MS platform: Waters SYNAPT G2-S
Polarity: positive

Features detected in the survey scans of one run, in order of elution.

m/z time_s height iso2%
298.106 303 4.8e2 -
113.964 303 4.7e2 -
391.225 304 1.3e3 -
279.157 304 8.5e2 -
261.147 304 7.3e2 -
238.075 304 5.5e2 -
298.201 305 1.2e3 -
267.156 305 1.0e3 -
325.144 305 6.9e2 -
376.269 305 4.1e2 -
396.238 306 2.1e3 -
291.131 306 1.5e3 -
444.164 306 6.1e2 -
244.093 306 4.3e2 -
316.075 306 4.3e2 -
301.106 307 1.8e3 -
237.148 307 8.5e2 -
277.141 307 8.0e2 -
311.182 307 7.3e2 -
317.078 307 6.4e2 -
271.189 307 6.2e2 -
287.118 307 6.0e2 -
263.064 307 5.4e2 -
278.137 307 4.5e2 -
247.092 308 7.6e3 -
241.075 308 6.0e3 -
458.159 308 3.8e3 -
645.315 308 3.7e3 -
459.165 308 2.9e3 27
342.227 308 2.4e3 -
429.207 308 1.8e3 -
139.112 308 1.6e3 -
449.211 308 1.3e3 -
223.064 308 1.2e3 -
465.176 308 1.2e3 -
222.100 308 1.1e3 -
667.294 308 1.0e3 -
427.216 308 8.1e2 -
481.145 308 6.8e2 -
219.138 308 6.4e2 -
